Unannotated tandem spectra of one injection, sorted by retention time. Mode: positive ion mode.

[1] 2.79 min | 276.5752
98.9745|90 119.0495|117 124.9932|99 143.0014|87 147.0443|259 158.9976|100 161.0134|120 175.0396|424 176.0437|69 177.0087|68 179.0716|108 185.0108|125 203.0230|331 207.0671|999 221.0359|234 222.0499|499 231.0558|176 233.0605|66 245.0315|78 256.0628|639 263.0452|99 265.0683|245

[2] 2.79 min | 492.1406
119.0491|35 147.0448|61 161.0612|33 175.0393|205 176.0436|37 207.0666|999 208.0683|115 341.2068|21 349.0600|27 351.1114|59 369.1199|147 370.1191|30 391.1002|28 409.1111|434 410.1161|60 440.1118|37 449.1199|31 469.1067|23 492.1397|34

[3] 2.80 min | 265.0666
98.9749|122 99.0448|99 119.0487|130 120.0556|142 145.0514|154 147.0444|205 159.0254|166 161.0063|134 165.0070|146 175.0399|999 180.0804|197 185.0149|99 203.0200|312 207.0677|861 214.0461|118 219.0603|130 222.0474|422 231.0460|241 231.1008|130 239.0095|241 245.0527|130 256.0665|269

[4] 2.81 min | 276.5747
119.0490|160 134.9981|113 143.0035|204 147.0456|488 161.0154|258 175.0389|802 177.0106|136 179.0241|174 203.0221|615 203.0784|211 207.0652|999 208.0675|120 213.0454|218 221.0377|223 222.0466|504 231.0307|136 234.9518|251 252.9686|354 256.0595|982 263.0516|213 265.0633|300 274.0695|148

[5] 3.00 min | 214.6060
84.9570|92 125.0175|151 126.0241|638 127.0306|203 133.0228|107 133.9754|122 143.9906|92 144.0563|206 145.0639|557 155.0561|155 157.0417|111 157.0684|424 159.0844|125 161.0357|96 170.0740|251 171.0849|96 185.0565|103 185.0995|999 186.1020|258 199.1128|221 202.0600|122 209.0197|100

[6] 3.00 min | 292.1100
109.1087|114 115.0439|68 127.1128|76 149.1362|86 157.0801|129 172.0675|81 175.0420|73 205.0474|111 207.0627|83 212.0727|86 228.0042|68 237.0273|136 244.0717|73 251.0674|368 256.0653|116 259.1368|81 261.0902|93 267.0215|76 268.7122|76 279.0872|68 280.0831|151 292.1095|999

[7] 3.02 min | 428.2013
159.0813|821 161.0592|347 185.0981|859 187.0789|347 230.0914|405 235.1167|301 237.1260|388 247.1101|433 249.1247|537 253.1546|301 263.1498|446 279.1872|367 289.0589|644 295.2055|322 305.1924|632 323.1777|301 333.1856|289 339.2343|301 393.2116|549 411.2144|999 412.2123|524 428.2019|413

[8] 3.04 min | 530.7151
95.0494|302 97.0276|999 121.0652|285 201.1644|280 414.1801|337 416.1878|420 423.1830|323 429.2328|361 433.1530|285 444.1869|463 444.6830|261 451.1626|714 452.1656|275 453.1856|261 453.6903|404 455.1957|264 459.1692|259 462.6958|310 471.7021|347 487.1669|528 492.6922|355 529.1781|501

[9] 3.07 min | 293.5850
105.0345|940 110.9775|144 147.1203|125 157.0167|295 158.9999|383 175.0309|273 199.0278|122 199.0865|114 201.0082|339 203.0679|254 217.0437|181 218.9953|155 224.1075|999 225.1124|118 231.9366|122 235.0474|217 251.0743|431 252.0435|192 252.0673|147 254.0897|114 261.0320|328 262.0533|114

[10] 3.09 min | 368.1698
121.1022|208 122.0790|66 133.0987|93 137.0982|55 145.0485|61 175.0387|157 177.0087|67 207.0699|123 208.0620|54 218.1045|80 219.0161|88 241.0367|88 250.0824|63 259.0483|131 350.1575|617 350.6573|166 352.7085|65 359.1631|999 359.6585|115 360.1612|62 360.6725|69 368.1707|891

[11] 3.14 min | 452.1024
85.0288|29 144.0133|22 147.0455|21 147.1187|21 162.0220|24 175.0403|164 187.0383|68 203.0711|999 204.0745|91 208.0293|64 245.0825|568 246.0382|22 246.0814|80 273.0668|65 288.0876|59 292.0578|21 369.1235|25 450.1373|38 452.1000|82

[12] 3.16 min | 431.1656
85.0268|150 127.0296|143 137.1106|95 144.0833|77 161.1299|100 165.1011|462 166.1145|77 181.0940|134 183.1137|999 184.1134|102 187.0418|86 204.0863|79 229.0759|100 244.0633|82 307.1332|79 313.1237|224 314.1234|129 321.1257|79 324.0602|95 359.1142|91 360.1268|109 431.1603|918

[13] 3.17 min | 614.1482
130.0525|143 173.0616|128 177.0343|629 189.0518|140 201.0526|125 202.0571|92 207.0690|154 231.0440|157 249.0385|644 258.0348|200 273.0594|999 274.0671|112 289.0547|433 306.0747|125 307.0751|93 320.0585|147 451.0957|87 521.1154|88 580.1445|492 581.1450|119 596.1497|132 614.1497|397

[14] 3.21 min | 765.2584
231.0464|71 272.1293|71 409.1978|112 421.2102|138 439.2166|184 440.2150|81 457.2191|91 465.1962|148 475.1849|77 483.2058|161 493.1544|92 493.1908|81 501.2126|116 511.1739|109 519.1758|109 537.1880|71 563.1719|90 701.2170|999 702.2177|397 703.2177|158 719.2278|371 762.2918|99

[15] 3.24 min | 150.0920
99.0028|97 108.9832|66 118.0644|305 121.0792|53 132.0078|164 146.0295|389 147.0150|141 150.0898|999

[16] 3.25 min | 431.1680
153.0680|54 168.0874|46 178.0581|43 182.0083|51 183.1144|999 184.1162|136 207.0668|92 242.1250|45 245.0807|42 252.1063|95 253.1174|55 264.1489|43 272.0903|110 304.0786|45 304.1963|49 352.0497|48 378.1470|48 396.1455|49 396.9743|52 406.7896|55 415.1547|42 429.1217|52

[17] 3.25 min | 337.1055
129.0414|56 135.1131|61 165.0539|54 197.0513|63 205.0347|76 207.0677|101 207.0925|74 214.1251|56 229.0935|72 238.0508|74 257.1065|76 277.0471|58 278.0649|79 304.0646|94 305.1729|83 313.1752|103 327.1345|65 328.1529|70 330.1382|58 335.0501|63 335.2771|61 337.1032|999

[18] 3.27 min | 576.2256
88.0402|294 122.0246|96 132.0150|154 144.1234|107 173.0707|105 184.0948|105 192.0288|201 207.0679|219 215.1007|105 229.0848|117 234.1155|117 243.1801|117 245.1358|96 263.1499|138 337.1044|336 345.2365|121 346.2396|112 349.1446|156 357.1344|114 492.5645|124 573.1210|107 576.2251|999

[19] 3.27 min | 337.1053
86.9940|75 115.0520|66 147.8314|66 175.0377|125 185.0932|77 205.1247|69 214.0420|75 236.1019|66 239.0798|75 240.0138|66 245.0515|66 251.9697|94 268.0908|69 273.1022|108 279.0878|113 289.0533|69 292.0859|69 311.0602|77 312.9271|86 317.1091|75 317.9329|86 337.1046|999

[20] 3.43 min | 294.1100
147.0431|124 155.0375|40 167.0706|51 175.0393|74 175.1098|49 182.0462|43 191.0215|68 201.0040|41 206.0374|41 218.0800|40 224.0580|71 245.1355|49 251.0678|175 252.0835|45 256.0326|49 263.0004|40 265.0866|58 273.0415|56 274.1414|145 275.1339|46 290.0795|41 294.1112|999

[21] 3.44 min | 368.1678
86.0939|86 97.0176|86 121.0986|101 145.0298|101 147.0458|156 147.1442|186 179.0203|101 179.0499|134 187.0483|86 196.0598|86 207.0708|519 208.0656|92 230.0892|98 236.0675|98 275.0894|89 285.3096|101 340.0161|92 355.1224|89 358.0864|89 359.1184|89 366.1509|137 368.1699|999

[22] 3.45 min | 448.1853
109.0311|89 119.0867|61 121.0283|56 145.0518|116 159.0008|61 159.1154|68 184.0813|79 187.0429|123 187.1544|55 199.1091|131 239.0763|68 242.1176|75 279.0290|67 289.0582|56 328.0972|60 358.1601|67 363.1566|58 367.1650|56 413.1547|72 425.0891|68 446.1942|94 448.1851|999

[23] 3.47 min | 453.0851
175.0398|111 187.0422|88 203.0716|999 204.0739|113 245.0819|369 246.0870|57 453.0875|32

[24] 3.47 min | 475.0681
126.9998|40 137.0988|57 147.0467|51 175.0393|101 187.0399|71 203.0710|152 203.0988|45 207.0675|47 229.0898|67 245.0808|55 251.0669|53 255.1311|41 267.0661|179 285.0731|178 343.0596|42 371.0594|92 376.2045|47 413.1994|77 455.2064|72 473.1627|85 473.2187|71 475.0677|999

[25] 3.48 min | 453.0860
175.0394|102 187.0386|64 203.0713|999 204.0750|123 245.0823|444 246.0825|39 288.0873|78 289.0906|27 453.0836|32

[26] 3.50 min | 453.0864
117.0699|32 145.1000|32 159.0442|32 169.0972|30 175.0389|176 187.0441|107 203.0726|999 205.0106|32 229.0968|31 245.0824|410 246.0856|42 273.0665|131 288.0880|732 289.0917|234 290.0903|42 361.0580|33 411.2233|31 429.1299|33 430.1846|37 450.1461|122 451.1475|93 453.0910|33

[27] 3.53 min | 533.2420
145.1003|261 151.0752|194 161.0596|432 161.1337|282 187.0741|243 207.0662|220 211.0232|248 215.1038|199 227.1447|235 249.1126|365 273.0643|207 288.0822|277 369.2098|194 411.2182|223 413.2083|287 429.2244|230 431.2029|308 455.2094|430 473.2202|295 500.1949|313 515.2277|323 533.2375|999

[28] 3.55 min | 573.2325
133.0674|53 187.0768|69 215.0834|42 233.0911|61 253.1007|53 269.0043|43 274.0706|69 299.0987|62 306.1348|47 312.1238|100 369.1176|47 438.0593|42 459.1983|121 460.6893|50 469.2313|48 477.2056|76 529.2410|124 537.2642|47 555.1651|62 555.2228|69 570.9898|50 573.2338|999

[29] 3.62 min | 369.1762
147.1166|211 176.0469|124 203.0986|171 212.0676|116 228.0869|113 260.0686|127 262.1114|214 267.1250|236 271.1201|116 276.1370|156 293.1001|116 328.6704|138 329.0768|120 330.2986|131 332.1693|134 347.4088|116 347.6652|149 356.6866|131 358.1500|261 359.1259|116 359.1666|505 369.1797|999

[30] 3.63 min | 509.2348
175.0425|101 176.0704|678 189.0560|186 198.1256|71 211.0978|75 226.1259|172 231.1088|71 243.1016|180 244.0973|81 244.1360|444 245.0816|213 246.0875|65 258.0728|77 261.1124|287 262.1409|177 281.0797|189 289.0538|474 290.0567|87 493.1359|95 494.1300|66 506.1344|63 509.2365|999

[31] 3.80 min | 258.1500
174.0560|195 175.0574|54 183.0669|277 184.0744|311 185.0794|45 196.0767|53 197.0860|84 201.0551|38 205.0517|43 210.0913|76 211.0935|69 215.0602|58 226.0932|83 226.1240|999 227.0728|142 227.1282|211 228.0773|38 229.0488|143 230.0562|67 243.0560|131 252.9477|65 258.1497|744

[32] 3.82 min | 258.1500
161.0566|35 172.0757|38 174.0574|196 183.0704|342 184.0761|384 187.0629|55 210.0910|57 214.0520|103 215.0583|399 216.0634|53 217.0559|119 226.0529|40 226.1228|999 227.0722|141 227.1257|132 229.0526|144 229.0910|58 234.9486|103 243.0570|297 244.0577|58 252.9512|83 258.1507|739

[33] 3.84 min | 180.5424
90.0697|60 99.0007|77 135.0204|80 148.0285|94 152.9948|63 154.0139|68 158.0359|63 160.0246|120 167.1460|71 168.0177|159 168.0512|100 168.9951|57 169.0375|999 169.0831|114 176.9835|46 177.0253|63 178.0163|97 178.0394|498

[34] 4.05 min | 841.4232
137.0928|57 149.0983|253 161.0567|55 173.1346|80 199.1473|98 207.0659|62 211.1421|59 303.1991|112 435.2487|59 443.2881|106 453.2935|60 481.2908|161 482.3008|90 499.3078|526 500.3062|270 517.3159|999 518.3220|492 519.3275|66 661.3911|98 679.3836|110 680.3708|79 841.4122|57

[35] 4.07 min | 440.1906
85.0294|151 141.0212|74 177.0069|143 191.0252|98 223.1422|87 225.1471|77 249.0695|77 259.0705|82 267.1296|80 290.1048|125 309.1443|140 310.0898|114 319.6536|87 342.8772|82 343.8474|95 368.8944|87 383.1466|101 391.8993|82 396.1380|138 410.2113|85 424.1088|98 440.1920|999

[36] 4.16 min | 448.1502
95.0498|103 157.9870|86 158.9993|315 182.9946|84 189.0143|126 195.0194|96 261.0293|131 273.0598|193 279.0408|392 282.1600|81 288.0935|182 303.1239|81 316.2215|84 333.1187|86 338.1087|103 366.0422|81 369.2062|105 387.1317|96 396.1453|999 405.6655|120 426.1531|703 426.6632|234

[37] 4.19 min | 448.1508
116.9861|159 189.0923|110 219.0202|288 222.0934|151 230.0598|102 237.0299|112 245.1305|217 273.0649|294 285.1043|162 288.0868|527 315.1246|343 315.2046|107 316.0856|112 341.2129|118 395.1989|112 396.1444|999 396.6522|302 397.6556|121 425.1288|104 426.1580|609 426.6505|261 431.2346|154

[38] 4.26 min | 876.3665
105.0332|72 127.0393|21 213.0945|26 224.1087|999 225.1126|142 242.1186|657 243.1250|108 375.0933|32 634.2150|175 635.2211|57 876.3657|118

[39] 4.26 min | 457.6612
105.0330|327 124.9534|114 201.0154|151 210.0935|105 216.0349|99 224.1075|472 229.0891|376 234.0372|111 245.0023|204 253.1296|102 287.0200|102 316.1165|111 317.1358|111 337.0872|358 342.1522|170 346.0981|197 357.0954|179 406.2168|105 409.1198|123 413.7450|108 439.2133|114 457.6613|999

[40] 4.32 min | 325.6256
167.0841|212 210.0482|265 215.0866|314 220.0845|227 224.0894|236 229.0985|357 238.0994|348 243.0928|203 251.0864|400 260.1060|232 268.0574|198 269.1068|198 271.0908|241 273.0877|256 281.1155|348 282.0931|999 290.0723|212 291.0995|782 292.1051|203 294.1026|488 303.1058|632 314.1257|405

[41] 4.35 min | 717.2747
95.0121|41 127.0376|56 161.0606|49 175.0413|51 213.0904|41 229.0860|49 241.1938|42 255.1282|46 257.0815|44 274.0677|44 341.1323|61 449.3085|44 473.0587|42 511.2022|68 555.2197|246 559.1682|41 613.2711|97 614.2681|55 657.2406|80 673.2964|61 715.3124|67 717.2719|999

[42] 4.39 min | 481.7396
121.0992|49 193.0714|48 196.0711|44 203.0620|61 215.0710|99 229.0854|67 251.0743|90 269.0801|67 271.0956|44 310.1102|49 358.1513|49 377.1685|54 423.1971|45 467.2350|50 467.7479|66 468.2463|98 472.7362|129 473.2376|99 473.7317|66 477.0983|49 480.2274|53 481.7377|999

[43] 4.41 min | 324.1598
152.0469|90 157.0709|71 163.1434|65 203.0326|71 210.0819|76 239.0722|111 259.0941|87 261.1850|79 263.1641|68 271.1001|90 277.0207|92 280.1528|136 280.2283|81 281.1016|71 285.1208|117 297.1167|147 299.0925|133 302.1002|152 308.0393|71 313.1461|84 322.1106|73 324.1562|999

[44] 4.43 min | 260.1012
90.9599|79 131.0472|112 189.0572|301 193.0506|93 198.0626|70 199.0745|103 201.0531|203 202.0292|117 205.0459|105 214.0645|70 217.0482|247 218.0563|100 218.1254|138 227.0735|201 228.0563|75 229.0520|999 230.0504|173 235.9525|93 243.0692|121 243.2077|98 244.0756|107 260.1030|504

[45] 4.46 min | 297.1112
83.0843|80 84.9584|48 91.0567|48 95.0844|119 97.1037|82 105.0280|52 115.0550|48 148.0827|46 171.1225|50 209.9931|48 222.0957|46 229.1067|55 237.0626|66 239.1018|50 250.1927|50 253.1004|89 268.9218|48 268.9522|50 282.1007|82 283.0998|55 293.7682|61 297.1113|999

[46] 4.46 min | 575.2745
175.0405|30 193.1435|25 220.1301|24 274.0763|24 280.1527|39 281.1529|35 296.1291|350 297.1109|112 299.1061|23 302.1373|999 303.1429|174 324.1556|32 380.9280|23 420.1837|28 530.1691|24 573.1589|26 573.7460|26

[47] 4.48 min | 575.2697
105.0337|68 131.0747|77 149.0942|68 177.0126|74 183.0620|70 231.1413|77 242.0832|72 256.0675|79 256.1189|74 266.1601|104 272.0888|115 284.0573|97 285.1147|70 296.1153|180 297.1167|255 302.1392|999 324.1573|83 340.1424|83 345.2456|110 350.1454|104 388.1356|120 428.1197|138

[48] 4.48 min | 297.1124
99.9859|106 110.0580|157 119.0485|127 123.1195|114 136.1156|114 157.0995|114 163.0426|114 180.0933|110 186.9224|135 208.1337|131 211.0695|148 215.0845|114 215.9062|106 243.1776|119 249.2076|102 263.0120|106 275.0842|140 275.1070|114 281.0757|119 282.0865|262 284.0981|127 297.1086|999

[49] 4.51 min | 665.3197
145.0981|35 149.0939|37 176.0759|36 202.0964|49 233.0760|45 243.1013|999 244.0990|147 284.0868|35 320.2223|40 324.1539|39 337.1060|62 364.1529|580 365.1513|75 368.1791|49 369.1418|49 375.1414|35 397.3237|37 427.9779|36 501.3167|35 523.6725|39 536.0970|37 620.6836|35

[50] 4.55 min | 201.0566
81.0695|145 121.1058|123 128.0672|200 129.9940|109 133.1001|272 135.9396|109 140.9552|141 150.0464|123 151.0210|127 160.0316|386 161.0577|127 162.0501|123 169.0352|822 176.9818|477 178.0000|141 178.0401|999 187.0492|622 188.1582|136 194.9861|118 196.9913|164 199.0538|186 201.0553|368

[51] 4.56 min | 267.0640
83.0876|39 85.0651|90 95.0853|17 97.1033|21 103.0716|18 107.0877|23 112.1176|19 123.1153|21 125.0912|18 129.1295|23 136.0420|46 151.0948|17 153.1263|18 155.1109|19 169.1267|30 171.1025|22 195.1496|17 203.9546|22 234.1130|46 251.2028|228 265.1047|18 267.0643|999

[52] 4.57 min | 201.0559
116.0620|112 142.0751|120 143.0818|89 147.1188|99 154.0730|126 158.0753|110 159.0788|116 160.0294|198 169.0349|999 170.0683|93 171.0795|95 171.1176|80 172.0876|137 173.0614|84 176.9734|297 178.0399|967 181.0409|105 185.0930|139 187.0457|150 189.0556|84 194.9829|105 201.0584|150

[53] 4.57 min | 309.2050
184.0958|31 214.0140|34 233.0550|32 245.0445|27 245.0824|37 247.0921|29 266.9354|27 266.9652|30 267.0211|38 267.0626|999 268.0679|152 277.0473|30 284.0672|37 284.2416|24 285.0766|332 286.0739|35 293.0691|52 298.0880|34 303.0826|25 306.0781|25 307.1650|25 309.2049|562

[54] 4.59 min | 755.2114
158.0698|25 245.0826|61 246.0838|41 256.1495|29 267.0634|999 268.0675|187 273.0627|26 281.0775|53 282.0605|26 285.0739|280 286.0771|60 291.0747|29 308.0876|35 386.0922|32 395.0981|112 508.1273|114 509.1348|65 511.0883|26 511.1392|235 512.1461|46 515.1362|40 643.7737|41

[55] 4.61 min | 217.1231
95.0716|115 105.0339|69 115.0573|100 117.0685|69 129.0729|81 131.0510|238 133.0634|69 143.0836|111 155.0549|88 159.0758|108 169.1009|96 173.0992|288 179.0473|88 182.0522|88 186.1123|81 187.1113|88 187.8777|77 193.0558|169 198.1040|108 208.9938|115 213.0585|165 217.1196|999

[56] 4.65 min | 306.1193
116.0474|164 134.0576|491 135.0696|197 187.1129|154 205.0468|154 208.0990|194 209.0912|180 215.1473|154 222.0909|267 229.1021|217 234.0902|227 237.0415|167 238.1065|314 239.0687|157 245.0855|197 252.0998|160 259.0979|224 267.0623|368 283.1011|999 289.0741|234 291.0722|361 306.1194|154

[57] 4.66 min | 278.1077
81.0330|46 85.0646|62 113.0618|312 114.0672|31 121.0286|160 133.0299|29 138.0566|33 148.0411|31 166.0511|999 167.0531|75 168.0616|24 218.1145|21 246.0796|25 278.1088|533

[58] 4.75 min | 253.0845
105.0319|27 136.9839|22 141.0929|16 165.0375|18 175.1499|28 182.0221|18 193.0568|29 194.1384|27 206.9750|17 207.1371|28 212.8956|14 227.0796|23 227.9566|24 234.0664|26 234.9363|37 251.1680|26 253.0846|999

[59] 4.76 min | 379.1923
95.0087|77 158.9679|45 159.0091|999 175.0392|151 203.0519|54 215.0889|54 232.0633|128 233.0663|158 244.0785|50 247.0577|47 252.1288|62 260.0971|49 267.0652|81 277.1873|79 284.0098|57 291.0948|54 297.7922|52 311.0785|52 313.1159|55 366.1367|346 377.2216|111 379.1961|262

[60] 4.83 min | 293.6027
97.0620|112 128.9849|99 147.0446|183 175.0409|208 193.0990|143 203.0477|102 208.1169|96 209.0173|99 216.0965|121 228.9991|96 229.1055|112 239.0840|118 241.9621|109 246.0952|143 251.0698|136 253.0730|130 269.0780|109 270.1476|112 273.0832|220 277.8383|102 282.0958|999 290.1229|124

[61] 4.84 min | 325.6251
133.1047|373 135.8610|340 169.0734|439 169.1025|406 193.0430|373 198.1373|351 214.0564|406 228.0798|351 240.0697|395 252.0498|362 259.0992|483 269.0981|384 271.0984|834 279.0862|351 282.0953|999 283.0906|428 284.0754|373 285.1123|373 297.1147|988 302.0881|560 312.0421|351 313.0954|362

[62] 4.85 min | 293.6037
77.0422|154 95.0113|163 99.0815|176 171.0848|154 176.0609|262 179.0777|176 186.1123|127 197.0148|140 198.0735|163 201.1300|127 209.0827|127 213.0792|127 233.0868|145 251.0676|488 258.0935|136 260.1123|298 263.1388|136 272.1029|230 281.1189|176 282.0941|999 284.1436|149 287.0136|140

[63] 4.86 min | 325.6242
131.9807|333 170.2059|413 199.0455|539 220.0663|356 221.1067|505 225.0876|333 230.0889|402 235.1084|344 239.0689|655 257.0938|413 266.1073|413 271.0977|930 272.0728|413 275.1218|379 281.1537|379 284.2357|712 285.1109|999 289.0901|379 297.1140|781 303.0514|368 312.0582|390 324.0822|368

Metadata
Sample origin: Citrus sinensis
MS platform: maXis 4G
Preparation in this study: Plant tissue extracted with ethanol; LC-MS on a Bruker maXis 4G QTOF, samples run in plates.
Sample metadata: health: Survivor; hlb disease rating: 1; material: Roots; genotype: rootstock: Swingle; strain: Hamlin
Study: UCR citrus Valencia Citron 2D leaf mapping
